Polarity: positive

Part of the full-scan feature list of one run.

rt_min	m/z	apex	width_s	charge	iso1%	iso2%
0.96	381.538	4.9e1	4	-	-	-
0.96	884.241	3.9e1	3	-	-	-
0.96	106.046	2.5e1	6	-	-	-
0.98	776.090	6.4e1	7	-	-	-
0.98	904.042	1.8e1	3	-	-	-
0.99	805.169	4.4e1	6	-	-	-
0.99	293.062	2.9e1	3	-	-	-
0.99	1185.228	2.2e1	4	-	-	-
0.99	899.064	1.2e1	5	-	-	-
1.00	1581.268	4.5e1	6	-	-	-
1.00	553.051	4.3e1	3	1	19	-
1.00	775.112	2.7e1	7	-	-	-
1.00	1559.272	2.2e1	4	-	-	-
1.01	860.103	4.1e1	6	1	87	-
1.01	777.100	2.8e1	4	-	-	-
1.01	219.091	1.9e1	5	-	-	-
1.01	1217.154	1.8e1	6	-	-	-
1.01	397.034	2.5e1	8	-	-	-
1.02	874.070	3.9e1	6	-	-	-
1.03	836.111	3.1e1	6	-	-	-
1.04	396.027	6.7e1	4	-	-	-
1.04	777.090	2.9e1	3	-	-	-
1.04	293.057	1.5e1	6	-	-	-
1.05	837.110	4.2e1	5	-	-	-
1.05	494.003	2.6e1	3	-	-	-
1.06	174.884	1.4e1	8	-	-	-
1.06	435.009	1.3e1	5	-	-	-
1.07	494.999	3.8e1	11	-	-	-
1.07	120.062	1.2e1	4	-	-	-
1.07	433.009	2.5e1	5	-	-	-
1.07	314.963	1.6e1	7	-	-	-
1.07	265.007	1.5e1	5	-	-	-
1.07	115.040	1.2e1	7	-	-	-
1.08	499.103	1.9e1	5	-	-	-
1.08	486.034	1.4e1	13	-	-	-
1.12	516.992	4.7e1	5	-	-	-
1.12	147.077	4.1e1	4	-	-	-
1.12	205.945	1.6e1	6	-	-	-
1.13	543.123	5.2e1	6	-	-	-
1.13	322.964	2.7e1	5	-	-	-
1.14	116.035	1.1e1	3	-	-	-
1.15	365.099	5.8e1	7	1	19	-
1.15	169.010	4.4e1	7	-	-	-
1.15	361.986	2.2e1	4	-	-	-
1.15	157.009	1.5e1	6	-	-	-
1.16	138.053	1.9e1	4	-	-	-
1.16	280.944	1.4e1	4	-	-	-
1.17	113.018	1.6e1	5	-	-	-
1.18	362.997	4.2e1	6	-	-	-
1.18	134.042	2.4e1	11	-	-	-
1.18	721.061	1.3e1	3	-	-	-
1.18	325.033	4.5e1	6	-	-	-
1.19	738.121	1.5e1	5	-	-	-
1.21	128.950	1.6e1	6	-	-	-
1.23	275.984	3.6e1	3	-	-	-
1.24	514.118	5.0e1	2	-	-	-
1.25	277.095	6.6e1	5	-	-	-
1.25	396.033	5.1e1	4	1	43	-
1.25	158.953	1.6e1	4	-	-	-
1.26	152.056	4.5e1	3	-	-	-
1.27	141.958	3.1e1	3	-	-	-
1.29	101.022	1.7e1	5	-	-	-
1.29	738.143	1.6e1	5	-	-	-
1.30	308.080	5.6e1	4	-	-	-
1.30	157.007	1.9e1	3	-	-	-
1.30	133.053	1.6e1	3	-	-	-
1.30	145.044	1.2e1	4	-	-	-
1.31	136.060	6.3e1	3	-	-	-
1.31	233.111	2.3e1	2	-	-	-
1.31	109.025	1.1e1	4	-	-	-
1.32	101.018	1.2e1	5	-	-	-
1.33	185.001	6.7e1	6	-	-	-
1.33	124.037	4.9e1	3	-	-	-
1.34	147.074	2.6e1	6	-	-	-
1.34	185.004	6.9e1	5	-	-	-
1.35	113.961	1.8e1	4	-	-	-
1.36	130.967	1.5e1	3	-	-	-
1.37	263.009	3.0e1	5	-	-	-
1.38	285.957	1.6e1	11	-	-	-
1.39	128.949	2.0e1	8	-	-	-
1.39	589.057	2.0e1	5	-	-	-
1.39	492.168	1.6e1	4	-	-	-
1.39	131.034	1.6e1	5	-	-	-
1.40	141.957	3.3e1	11	-	-	-
1.40	435.948	3.2e1	5	-	-	-
1.40	246.978	2.9e1	5	-	-	-
1.40	492.156	1.9e1	6	-	-	-
1.40	571.037	1.5e1	5	-	-	-
1.40	175.021	4.6e1	5	-	-	-
1.40	230.988	3.5e1	4	-	-	-
1.41	419.953	6.1e1	6	-	-	-
1.41	104.052	4.3e1	6	-	-	-
1.41	269.964	4.1e1	5	-	-	-
1.42	129.013	5.5e1	5	-	-	-
1.42	185.007	3.3e1	4	-	-	-
1.42	123.052	2.8e1	4	-	-	-
1.42	141.018	1.8e1	4	-	-	-
1.42	436.954	1.3e1	3	-	-	-
1.43	286.971	1.7e1	4	-	-	-
1.43	396.023	1.6e1	3	-	-	-
1.44	401.945	4.9e1	6	-	-	-
1.44	268.960	1.8e1	3	-	-	-
1.44	222.053	1.7e1	3	-	-	-
1.44	613.150	1.4e1	5	-	-	-
1.45	130.971	1.2e1	6	-	-	-
1.45	299.967	1.2e1	5	-	-	-
1.45	431.950	2.7e1	5	-	-	-
1.45	113.964	1.7e1	6	-	-	-
1.49	322.073	2.0e1	5	-	-	-
1.49	170.006	1.2e1	7	-	-	-
1.50	113.021	5.6e1	5	-	-	-
1.50	462.974	4.4e1	5	-	-	-
1.50	185.004	2.1e1	5	-	-	-
1.51	123.004	2.0e1	3	-	-	-
1.51	158.961	1.9e1	5	-	-	-
1.51	452.986	1.6e1	5	-	-	-
1.51	484.088	1.5e1	4	-	-	-
1.51	134.043	1.1e1	3	-	-	-
1.51	449.966	5.4e1	9	-	-	-
1.51	125.020	3.8e1	6	-	-	-
1.51	128.947	2.2e1	7	-	-	-
1.51	307.576	1.3e1	5	-	-	-
1.52	141.014	4.0e1	4	-	-	-
1.52	544.065	2.3e1	2	-	-	-
1.52	664.090	1.2e1	6	-	-	-
1.53	247.126	2.5e1	4	-	-	-
1.53	244.989	2.3e1	3	-	-	-
1.54	111.003	6.3e1	5	-	-	-
1.54	147.027	3.4e1	5	-	-	-
1.54	189.116	2.3e1	3	-	-	-
1.55	230.985	5.8e1	4	-	-	-
1.55	111.008	4.5e1	7	-	-	-
1.55	175.025	2.7e1	5	-	-	-
1.56	263.948	3.5e1	4	-	-	-
1.56	589.061	3.1e1	9	-	-	-
1.56	348.062	3.0e1	2	-	-	-
1.56	248.030	2.5e1	5	-	-	-
1.56	366.987	1.6e1	3	-	-	-
1.56	157.009	4.5e1	5	-	-	-
1.56	307.073	4.1e1	8	-	-	-
1.56	409.015	3.8e1	3	-	-	-
1.60	187.100	1.3e1	6	-	-	-
1.62	229.148	3.9e1	6	-	-	-
1.62	338.177	2.1e1	5	-	-	-
1.62	169.005	1.6e1	4	-	-	-
1.62	128.950	2.0e1	3	-	-	-
1.63	175.108	1.3e1	7	-	-	-
1.66	338.086	3.5e1	5	-	-	-
1.66	153.036	1.4e1	5	-	-	-
1.67	348.066	3.3e1	6	-	-	-
1.67	166.064	1.5e1	4	-	-	-
1.67	229.969	1.9e1	5	-	-	-
1.67	568.131	1.5e1	4	-	-	-
1.68	211.962	1.7e1	5	-	-	-
1.69	673.167	3.6e1	9	-	-	-
1.69	186.963	1.7e1	3	-	-	-
1.73	128.949	2.4e1	12	-	-	-
1.74	127.037	2.9e1	6	-	-	-
1.75	244.999	1.4e1	6	-	-	-
1.76	170.079	3.8e1	4	-	-	-
1.76	673.151	1.5e1	5	-	-	-
1.77	124.046	5.5e1	4	-	-	-
1.77	143.029	2.0e1	5	-	-	-
1.78	301.990	1.6e1	4	-	-	-
1.78	166.056	6.8e1	6	-	-	-
1.78	147.037	2.8e1	6	-	-	-
1.78	172.056	2.3e1	4	-	-	-
1.79	121.062	4.8e1	3	-	-	-
1.79	141.956	4.8e1	20	-	-	-
1.79	697.074	3.5e1	4	1	69	-
1.79	152.060	1.8e1	4	-	-	-
1.79	106.048	1.2e1	4	-	-	-
1.80	313.567	3.6e1	4	-	-	-
1.80	130.967	2.0e1	7	-	-	-
1.80	257.557	1.5e1	4	-	-	-
1.80	269.147	1.4e1	2	-	-	-
1.83	229.151	6.3e1	3	-	-	-
1.83	158.961	4.9e1	15	-	-	-
1.83	145.010	1.5e1	4	-	-	-
1.84	283.127	1.5e1	4	-	-	-
1.87	275.556	3.7e1	2	-	-	-
1.87	217.952	3.4e1	5	-	-	-
1.88	538.112	6.3e1	4	-	-	-
1.88	119.045	6.2e1	4	-	-	-
1.88	298.561	5.7e1	4	2	23	-
1.88	229.149	5.6e1	6	-	-	-
1.88	308.572	3.0e1	4	-	-	-
1.88	711.108	2.1e1	3	-	-	-
1.88	357.050	1.2e1	3	-	-	-
1.88	124.045	1.2e1	3	-	-	-
1.89	290.973	5.6e1	3	-	-	-
1.89	213.974	3.3e1	4	-	-	-
1.89	113.961	3.1e1	12	-	-	-
1.89	409.078	3.0e1	5	-	-	-
1.89	159.024	1.3e1	3	-	-	-
1.89	152.053	4.1e1	5	-	-	-
1.89	261.965	1.7e1	4	-	-	-
1.90	221.083	1.9e1	4	-	-	-
1.91	260.162	5.4e1	3	-	-	-
1.93	142.044	3.9e1	2	-	-	-
1.94	241.148	4.0e1	5	1	18	-
1.94	130.961	2.4e1	6	-	-	-
1.98	247.124	3.7e1	4	-	-	-
1.99	219.131	3.1e1	3	-	-	-
1.99	916.285	1.4e1	4	-	-	-
1.99	643.159	1.3e1	5	-	-	-
2.00	114.969	1.2e1	8	-	-	-
2.00	113.959	3.0e1	3	-	-	-
2.01	322.079	1.4e1	4	-	-	-
2.02	128.947	3.1e1	6	-	-	-
2.05	116.068	3.2e1	4	-	-	-
2.05	193.125	1.6e1	3	-	-	-
2.07	186.071	2.3e1	3	-	-	-
2.09	326.185	1.4e1	3	-	-	-
2.10	145.928	1.3e1	5	-	-	-
2.11	153.009	1.6e1	5	-	-	-
2.11	171.025	3.4e1	4	-	-	-
2.12	241.149	2.9e1	7	-	-	-
2.12	189.957	1.4e1	2	-	-	-
2.13	141.958	4.7e1	19	-	-	-
2.14	306.036	1.5e1	2	-	-	-
2.15	186.957	2.9e1	9	-	-	-
2.16	123.043	1.6e1	3	-	-	-
2.17	114.054	1.2e1	3	-	-	-
2.18	158.957	6.8e1	10	-	-	-
2.20	568.132	6.4e1	2	-	-	-
2.20	203.075	2.3e1	2	-	-	-
2.20	208.059	1.6e1	3	-	-	-
2.21	420.098	6.8e1	2	-	-	-
2.21	112.953	1.3e1	4	-	-	-
2.27	203.131	6.3e1	5	-	-	-
2.27	291.079	1.2e1	4	-	-	-
2.27	151.092	1.9e1	5	-	-	-
2.27	323.061	1.5e1	3	-	-	-
2.28	239.096	2.4e1	2	-	-	-
2.31	141.052	2.7e1	3	-	-	-
2.31	109.027	2.0e1	4	-	-	-
2.31	206.044	1.5e1	3	-	-	-
2.32	140.041	2.1e1	3	-	-	-
2.33	189.119	5.4e1	2	-	-	-
2.33	281.068	3.2e1	5	-	-	-
2.33	388.210	2.0e1	2	-	-	-
2.33	243.043	2.4e1	3	-	-	-
2.35	283.126	3.3e1	4	-	-	-
2.36	203.052	2.9e1	10	-	-	-
2.36	186.952	2.7e1	7	-	-	-
2.36	111.017	1.6e1	2	-	-	-
2.36	115.959	1.3e1	5	-	-	-
2.37	314.177	2.9e1	6	-	-	-
2.38	115.966	1.4e1	5	-	-	-
2.43	121.083	1.9e1	4	-	-	-
2.43	111.019	1.2e1	4	-	-	-
2.47	113.961	5.4e1	22	-	-	-
2.47	130.965	5.0e1	27	-	-	-
2.48	141.957	4.2e1	5	-	-	-
2.48	128.952	4.2e1	5	-	-	-
2.50	116.070	1.9e1	3	-	-	-
2.51	171.019	2.9e1	3	-	-	-
2.55	149.052	2.5e1	5	-	-	-
2.58	112.955	1.2e1	6	-	-	-
2.60	130.964	5.0e1	34	-	-	-
2.60	338.093	3.3e1	8	-	-	-
2.60	111.019	1.3e1	6	-	-	-
2.60	311.112	4.9e1	4	-	-	-
2.61	368.086	5.5e1	4	-	-	-
2.61	141.954	4.0e1	6	-	-	-
2.61	745.347	2.6e1	5	-	-	-
2.65	369.996	6.8e1	3	-	-	-
2.65	157.999	1.3e1	4	-	-	-
2.66	371.002	3.7e1	3	-	-	-
2.66	185.124	1.2e1	4	-	-	-
2.66	203.136	5.7e1	3	-	-	-
2.66	355.087	2.8e1	5	-	-	-
2.66	308.076	2.7e1	5	-	-	-
2.68	128.951	4.3e1	7	-	-	-
2.70	111.015	1.9e1	5	-	-	-
2.71	202.103	5.4e1	3	-	-	-
2.71	422.149	4.7e1	3	-	-	-
2.74	132.099	1.3e1	3	-	-	-
2.75	251.065	1.6e1	4	-	-	-
2.75	145.929	1.3e1	8	-	-	-
2.76	279.129	3.6e1	5	-	-	-
2.77	128.948	4.5e1	20	-	-	-
2.77	405.146	2.1e1	4	-	-	-
2.77	114.967	1.2e1	6	-	-	-
2.78	158.960	7.1e1	3	-	-	-
2.78	219.048	2.3e1	3	-	-	-
2.78	158.078	1.7e1	4	-	-	-
2.81	141.955	4.1e1	18	-	-	-
2.82	186.950	2.7e1	7	-	-	-
2.83	111.013	1.4e1	4	-	-	-
2.85	113.962	5.7e1	16	-	-	-
2.85	132.099	3.1e1	4	-	-	-
2.86	204.141	1.4e1	4	-	-	-
2.87	157.998	1.7e1	6	-	-	-
2.91	363.157	5.2e1	4	-	-	-
2.92	115.962	1.3e1	8	-	-	-
2.93	135.099	3.6e1	3	-	-	-
2.94	229.148	2.8e1	7	-	-	-
2.94	328.197	2.4e1	4	-	-	-
2.96	157.994	1.5e1	6	-	-	-
2.97	332.211	1.8e1	2	-	-	-
2.97	114.967	1.5e1	12	-	-	-
2.98	141.960	3.0e1	5	-	-	-
3.03	111.018	2.1e1	12	-	-	-
3.04	141.955	4.1e1	8	-	-	-
3.04	136.055	2.3e1	4	-	-	-
3.05	186.950	2.9e1	8	-	-	-
3.06	206.043	1.9e1	5	-	-	-
3.06	145.925	1.3e1	5	-	-	-
3.07	158.000	1.9e1	7	-	-	-
3.07	115.962	1.3e1	3	-	-	-
3.09	231.165	5.0e1	3	-	-	-
3.09	186.954	2.5e1	5	-	-	-
3.10	236.139	3.4e1	3	-	-	-
3.11	128.948	5.0e1	22	-	-	-
3.11	318.163	1.3e1	3	-	-	-
3.12	157.084	4.8e1	5	-	-	-
3.12	135.098	1.1e1	6	-	-	-
3.13	112.969	1.3e1	4	-	-	-
3.13	182.959	1.2e1	4	-	-	-
3.14	265.148	4.3e1	3	-	-	-
3.20	145.928	1.2e1	7	-	-	-
3.20	146.057	3.1e1	3	-	-	-
3.22	141.957	4.3e1	29	-	-	-
3.23	130.961	4.6e1	7	-	-	-
3.23	207.060	3.3e1	2	-	-	-
3.24	597.123	1.8e1	4	-	-	-
3.24	140.044	1.4e1	3	-	-	-
3.26	599.144	2.2e1	3	-	-	-
3.26	166.079	1.5e1	5	-	-	-
3.28	128.949	3.7e1	5	-	-	-
3.30	338.081	4.4e1	4	-	-	-
3.30	111.975	1.2e1	3	-	-	-
3.32	441.093	3.5e1	4	-	-	-
3.35	157.999	1.7e1	5	-	-	-
3.36	115.963	1.2e1	5	-	-	-
3.37	581.135	4.0e1	3	-	-	-
3.37	263.139	1.8e1	4	-	-	-
3.37	209.143	1.7e1	2	-	-	-
3.38	114.082	1.2e1	4	-	-	-
3.39	599.148	5.6e1	6	-	-	-
3.42	115.964	1.2e1	3	-	-	-
3.42	147.042	4.3e1	4	-	-	-
3.43	128.949	5.0e1	18	-	-	-
3.43	582.161	1.4e1	5	-	-	-
3.44	110.017	1.2e1	4	-	-	-
3.44	130.006	1.2e1	4	-	-	-
3.44	321.150	1.2e1	2	-	-	-
3.46	186.950	3.4e1	4	-	-	-
3.46	111.016	2.7e1	12	-	-	-
3.47	787.209	5.7e1	3	-	-	-
3.48	145.927	1.4e1	7	-	-	-
3.49	113.960	5.7e1	22	-	-	-
3.49	377.171	1.5e1	3	-	-	-
3.55	163.092	3.2e1	4	-	-	-
3.56	117.088	5.0e1	3	-	-	-
3.56	334.028	4.7e1	3	-	-	-
3.56	186.954	2.9e1	10	-	-	-
3.57	457.100	5.6e1	5	-	-	-
3.57	439.173	3.7e1	2	-	-	-
3.57	262.105	1.6e1	2	-	-	-
3.59	295.125	3.3e1	3	-	-	-
3.59	437.170	1.5e1	8	-	-	-
3.59	147.037	1.5e1	2	-	-	-
3.59	182.973	1.4e1	3	-	-	-
3.59	603.123	7.0e1	4	-	-	-
3.59	293.111	3.7e1	3	-	-	-
3.60	635.043	4.6e1	2	-	-	-
3.60	1183.263	3.1e1	4	-	-	-
3.60	157.997	1.3e1	5	-	-	-
3.60	925.116	1.1e1	4	-	-	-
3.61	607.589	6.9e1	2	2	101	-
3.61	436.162	5.0e1	5	-	-	-
3.61	1216.192	4.4e1	4	-	-	-
3.61	338.541	2.6e1	3	-	-	-
3.62	634.040	4.8e1	3	-	-	-
3.62	693.063	3.8e1	5	-	-	-
3.62	609.085	2.2e1	4	-	-	-
3.64	130.157	2.1e1	3	-	-	-
3.64	113.962	5.1e1	14	-	-	-
3.66	468.012	1.9e1	4	-	-	-
3.67	727.175	4.3e1	4	-	-	-
3.69	130.964	4.9e1	32	-	-	-
3.69	718.320	1.3e1	5	-	-	-
3.70	147.041	3.4e1	3	-	-	-
3.71	743.178	7.1e1	4	-	-	-
3.71	401.147	5.6e1	6	-	-	-
3.72	744.195	1.8e1	6	-	-	-
3.72	745.209	1.5e1	3	-	-	-
3.72	145.926	1.3e1	5	-	-	-
3.74	130.961	4.3e1	4	-	-	-
3.74	111.976	1.3e1	5	-	-	-
3.75	186.950	3.2e1	8	-	-	-
3.77	141.953	3.0e1	6	-	-	-
3.80	1795.332	6.7e1	2	-	-	-
3.80	1744.392	4.9e1	3	-	-	-
3.80	565.118	2.1e1	3	-	-	-
3.81	681.064	5.9e1	3	-	-	-
3.81	1219.193	2.1e1	3	-	-	-
